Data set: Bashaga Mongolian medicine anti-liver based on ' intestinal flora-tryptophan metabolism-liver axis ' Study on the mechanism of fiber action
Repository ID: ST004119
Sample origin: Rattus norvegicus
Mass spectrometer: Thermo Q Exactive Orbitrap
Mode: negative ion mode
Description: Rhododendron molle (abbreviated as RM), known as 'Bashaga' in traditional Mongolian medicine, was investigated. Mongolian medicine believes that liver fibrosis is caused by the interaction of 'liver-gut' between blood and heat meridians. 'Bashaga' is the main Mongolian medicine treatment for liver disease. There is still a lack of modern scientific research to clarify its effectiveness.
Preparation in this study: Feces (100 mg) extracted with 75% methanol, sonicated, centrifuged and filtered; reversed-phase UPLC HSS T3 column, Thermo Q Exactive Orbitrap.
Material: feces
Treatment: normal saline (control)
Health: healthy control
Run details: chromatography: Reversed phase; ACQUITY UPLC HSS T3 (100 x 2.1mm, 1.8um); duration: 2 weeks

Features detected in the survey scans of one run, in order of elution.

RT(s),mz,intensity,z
297,774.444,8.5e4,-
297,535.237,6.7e4,-
297,510.316,6.1e4,-
297,529.338,4.9e4,-
297,127.014,4.5e4,-
299,498.290,4.5e5,-
299,351.218,3.7e5,-
299,651.411,3.1e5,-
299,243.160,2.9e5,-
299,251.092,2.7e5,-
299,515.302,1.9e5,-
299,179.107,1.8e5,-
299,285.126,1.5e5,-
299,483.333,7.8e4,-
299,443.280,5.6e4,-
299,169.887,5.5e4,-
299,555.262,3.0e4,-
299,147.917,2.6e4,-
302,239.903,4.3e5,-
302,103.919,4.2e5,-
302,149.912,3.8e5,-
302,501.286,1.1e5,-
302,383.223,1.1e5,-
302,373.169,9.0e4,-
302,325.166,5.2e4,-
302,211.921,5.1e4,-
302,297.827,5.0e4,-
302,232.858,4.6e4,-
302,325.854,4.3e4,-
302,144.865,3.9e4,-
302,182.896,2.6e4,-
302,275.906,1.7e4,-
304,255.160,4.8e5,1
304,399.184,2.1e5,-
304,537.289,1.1e5,-
304,457.296,1.1e5,1
304,331.191,8.6e4,-
304,314.818,7.8e4,-
304,385.259,6.8e4,-
304,423.206,6.1e4,-
304,123.893,5.5e4,-
304,397.260,5.4e4,-
304,715.338,4.9e4,-
304,241.911,4.8e4,-
304,196.926,4.1e4,-
304,144.922,3.6e4,-
304,527.359,3.5e4,-
304,214.890,3.3e4,-
304,148.918,3.3e4,-
304,510.352,3.2e4,-
304,354.237,3.0e4,-
304,525.380,2.8e4,-
306,360.193,2.8e5,-
306,503.232,2.1e5,-
306,377.233,1.8e5,1
306,369.138,1.7e5,-
306,445.296,1.3e5,-
306,483.296,5.9e4,-
306,337.877,4.4e4,-
306,258.916,4.1e4,-
306,415.249,4.0e4,-
306,473.253,3.9e4,-
308,451.270,5.0e5,1
308,408.284,4.2e5,1
308,465.322,2.9e5,1
308,145.861,2.7e5,-
308,349.202,1.8e5,-
308,683.145,9.2e4,-
308,319.155,9.0e4,-
308,383.208,7.7e4,-
308,188.932,6.3e4,-
308,638.330,5.6e4,-
308,453.232,5.6e4,-
308,717.126,5.6e4,-
308,401.233,5.5e4,-
308,525.288,5.1e4,-
308,557.279,4.7e4,-
308,147.939,4.1e4,-
308,293.630,3.7e4,-
308,343.176,3.6e4,-
310,391.155,4.4e5,-
310,545.279,2.4e5,1
310,139.872,1.6e5,-
310,719.413,1.4e5,1
310,553.284,1.4e5,-
310,161.875,1.2e5,-
310,146.960,1.2e5,-
310,555.354,1.1e5,-
310,700.135,7.0e4,-
310,158.978,6.6e4,-
310,119.946,4.6e4,-
310,541.374,4.2e4,-
310,433.224,4.0e4,-
310,171.065,3.0e4,-
312,249.113,3.3e5,-
312,495.297,2.9e5,-
312,485.291,2.8e5,1
312,498.282,2.4e5,-
312,311.187,1.2e5,-
312,333.207,5.3e4,-
312,549.343,2.7e4,-
315,410.231,4.8e5,1
315,495.333,3.1e5,1
315,526.321,1.4e5,-
315,535.364,1.4e5,-
315,659.319,1.3e5,-
315,459.312,1.1e5,-
315,335.223,1.1e5,-
315,455.280,5.2e4,-
317,135.970,4.4e5,-
317,483.273,4.1e5,1
317,325.202,4.1e5,1
317,552.127,4.1e5,1
317,497.294,3.8e5,-
317,280.124,3.6e5,2
317,191.854,3.2e5,-
317,517.158,3.1e5,-
317,423.185,3.0e5,-
317,191.945,3.0e5,-
317,521.243,2.9e5,-
317,409.296,2.8e5,-
317,491.211,2.7e5,-
317,571.195,2.6e5,-
317,535.220,2.5e5,1
317,605.203,2.3e5,1
317,951.488,2.2e5,1
317,126.880,2.2e5,-
317,185.865,2.0e5,-
317,900.492,2.0e5,-
317,493.354,2.0e5,-
317,129.975,2.0e5,-
317,541.284,2.0e5,-
317,427.261,1.8e5,-
317,421.190,1.8e5,-
317,544.251,1.6e5,-
317,555.299,1.5e5,-
317,311.150,1.4e5,-
317,511.273,1.4e5,-
317,552.202,1.4e5,-
317,401.200,1.2e5,-
317,968.479,1.2e5,-
317,450.330,1.1e5,-
317,551.304,1.1e5,-
317,158.846,1.1e5,-
317,457.281,1.1e5,-
317,335.186,1.1e5,-
317,556.121,1.0e5,-
317,541.211,1.0e5,-
317,572.344,1.0e5,-
317,311.169,9.9e4,-
317,556.352,9.7e4,-
317,225.055,9.7e4,-
317,356.047,9.5e4,-
317,495.369,9.4e4,-
317,409.172,9.2e4,-
317,397.222,9.0e4,-
317,553.320,8.9e4,-
317,585.309,8.6e4,-
317,657.458,8.6e4,-
317,170.870,8.5e4,-
317,569.315,8.4e4,-
317,198.808,8.3e4,-
317,399.275,7.8e4,-
317,698.910,7.5e4,-
317,527.304,7.5e4,-
317,245.043,7.5e4,-
317,179.841,5.6e4,-
317,159.886,4.5e4,-
317,543.298,4.3e4,-
319,580.198,4.7e5,1
319,393.195,3.5e5,-
319,265.144,2.8e5,-
319,578.220,2.4e5,1
319,519.333,1.8e5,1
319,582.213,1.3e5,-
319,383.243,1.3e5,-
319,505.265,1.2e5,-
319,475.247,1.2e5,-
319,529.284,1.1e5,-
319,128.877,9.8e4,-
319,481.317,9.4e4,-
319,160.024,8.5e4,-
319,122.023,2.7e4,-
321,497.349,5.0e5,1
321,449.291,1.8e5,-
321,732.357,1.2e5,-
321,622.193,1.2e5,-
321,655.442,9.6e4,-
321,417.265,7.9e4,-
321,177.091,7.4e4,-
321,897.484,7.3e4,-
321,570.168,7.1e4,-
321,466.149,4.5e4,-
323,549.104,4.1e5,-
323,313.239,3.8e5,1
323,491.301,3.4e5,-
323,459.179,2.8e5,-
323,269.176,2.3e5,-
323,486.318,2.0e5,1
323,656.330,1.3e5,-
